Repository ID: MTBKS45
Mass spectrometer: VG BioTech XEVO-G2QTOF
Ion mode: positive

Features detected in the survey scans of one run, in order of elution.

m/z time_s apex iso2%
233.078 765 3.2e2 -
234.023 765 2.8e2 -
701.407 765 2.9e2 -
694.501 765 4.1e2 -
102.128 765 3.1e2 -
764.530 765 3.0e2 -
238.201 765 2.8e2 -
408.365 765 2.6e2 -
375.218 765 4.1e2 -
422.307 765 3.0e2 -
249.209 766 5.1e2 -
750.526 766 2.6e2 -
280.248 766 5.2e2 -
190.912 766 4.6e2 -
271.188 766 5.8e2 -
289.142 766 4.8e2 -
290.845 766 4.6e2 -
422.301 766 4.5e2 -
249.204 766 4.0e2 -
101.071 766 3.4e2 -
125.971 767 5.6e2 -
144.959 767 4.9e2 -
159.005 767 4.6e2 -
172.985 767 4.5e2 -
145.981 767 4.3e2 -
103.955 767 4.1e2 -
251.186 767 3.3e2 -
132.033 767 2.7e2 -
147.952 767 6.2e2 -
127.967 767 3.2e2 -
182.021 767 5.2e2 -
101.966 767 4.3e2 -
494.821 767 3.6e2 -
181.986 767 3.2e2 -
239.147 767 3.2e2 -
381.083 767 3.0e2 -
494.810 767 5.8e2 -
490.812 767 3.9e2 -
453.781 767 4.0e2 -
167.521 767 4.0e2 -
332.910 767 3.2e2 -
295.883 767 6.4e2 -
153.957 767 4.8e2 -
151.037 767 4.6e2 -
274.904 767 4.3e2 -
308.886 767 3.9e2 -
276.904 767 3.8e2 -
265.892 767 3.4e2 -
110.009 767 3.3e2 -
288.894 767 3.1e2 -
315.927 767 2.9e2 -
138.995 767 2.7e2 -
132.533 767 5.7e2 -
186.017 767 5.0e2 -
167.012 767 4.6e2 -
159.009 767 3.7e2 -
290.892 767 3.5e2 -
345.921 767 3.5e2 -
159.970 767 2.8e2 -
125.985 767 4.9e2 -
313.904 767 4.6e2 -
149.991 767 4.4e2 -
341.897 767 3.4e2 -
138.970 767 2.7e2 -
406.820 767 2.7e2 -
203.971 767 2.6e2 -
158.096 768 4.4e2 -
180.992 768 4.4e2 -
116.071 768 4.1e2 -
201.001 768 3.1e2 -
286.895 768 2.9e2 -
419.824 768 2.8e2 -
202.996 768 5.7e2 -
102.034 768 4.5e2 -
272.901 768 4.3e2 -
158.986 768 4.1e2 -
221.996 768 2.9e2 -
142.965 768 2.8e2 -
115.964 768 6.0e2 -
275.891 768 4.0e2 -
196.997 768 3.6e2 -
148.470 768 2.9e2 -
181.988 768 5.2e2 -
341.923 768 4.8e2 -
169.975 768 4.7e2 -
125.966 768 3.4e2 -
341.901 768 4.9e2 -
167.998 768 3.5e2 -
421.795 768 3.2e2 -
287.887 768 5.8e2 -
275.895 768 3.8e2 -
289.887 768 3.5e2 -
180.967 768 3.3e2 -
172.979 768 2.8e2 -
179.998 768 3.6e2 -
149.970 768 3.2e2 -
227.987 768 2.7e2 -
155.969 768 2.8e2 -
200.972 768 2.6e2 -
241.885 769 3.3e2 -
340.914 769 3.0e2 -
203.975 769 2.9e2 -
108.960 769 2.9e2 -
117.960 769 2.7e2 -
158.003 769 5.9e2 -
299.916 769 4.5e2 -
187.959 769 4.0e2 -
150.992 769 2.7e2 -
306.890 769 4.1e2 -
272.895 769 2.7e2 -
285.894 769 2.7e2 -
145.930 769 5.0e2 -
259.889 769 3.8e2 -
153.996 769 3.5e2 -
273.901 769 3.4e2 -
130.007 769 3.8e2 -
184.962 769 6.4e2 -
146.984 769 3.3e2 -
145.984 769 3.3e2 -
199.975 769 4.9e2 -
204.967 769 2.9e2 -
200.994 769 5.9e2 -
341.926 769 3.4e2 -
127.458 769 3.0e2 -
172.000 769 2.9e2 -
187.956 769 2.8e2 -
148.470 770 5.2e2 -
183.968 770 5.0e2 -
200.975 770 4.0e2 -
165.984 770 2.8e2 -
160.969 770 2.6e2 -
138.994 770 4.6e2 -
146.974 770 4.4e2 -
158.008 770 3.1e2 -
153.011 770 2.9e2 -
159.961 770 5.8e2 -
176.976 770 4.1e2 -
108.962 770 3.6e2 -
301.893 770 3.5e2 -
112.957 770 4.6e2 -
224.988 770 5.0e2 -
183.962 770 4.3e2 -
158.001 770 4.0e2 -
114.967 770 3.1e2 -
155.994 770 4.1e2 -
302.894 770 3.5e2 -
181.992 770 2.8e2 -
200.994 770 5.8e2 -
146.978 771 5.0e2 -
301.895 771 4.7e2 -
170.469 771 4.2e2 -
201.006 771 4.2e2 -
258.867 771 2.9e2 -
299.916 771 3.9e2 -
259.895 771 3.0e2 -
146.976 771 5.3e2 -
275.886 771 4.3e2 -
127.456 771 3.5e2 -
128.971 771 2.9e2 -
241.885 771 5.1e2 -
201.981 771 2.7e2 -
111.985 771 5.4e2 -
301.890 771 3.0e2 -
158.003 771 5.4e2 -
146.971 771 3.0e2 -
341.922 771 2.9e2 -
170.472 772 4.3e2 -
270.887 772 5.7e2 -
137.963 772 4.1e2 -
187.964 772 3.8e2 -
155.991 772 3.5e2 -
178.997 772 3.3e2 -
117.938 772 2.7e2 -
184.961 772 4.3e2 -
206.434 772 3.3e2 -
180.990 772 6.3e2 -
246.867 772 3.1e2 -
117.936 772 3.0e2 -
195.997 772 6.0e2 -
287.886 772 5.6e2 -
149.988 772 5.6e2 -
224.995 772 2.9e2 -
139.987 772 4.2e2 -
271.896 772 3.1e2 -
299.908 773 4.3e2 -
114.968 773 3.8e2 -
170.470 773 3.4e2 -
168.484 773 2.7e2 -
190.970 773 2.7e2 -
301.887 773 3.3e2 -
270.883 773 3.1e2 -
138.991 773 5.1e2 -
187.959 773 3.7e2 -
131.930 773 6.1e2 -
130.009 773 3.2e2 -
112.520 773 3.2e2 -
175.947 773 3.0e2 -
277.859 773 2.7e2 -
273.895 773 2.7e2 -
201.001 773 3.9e2 -
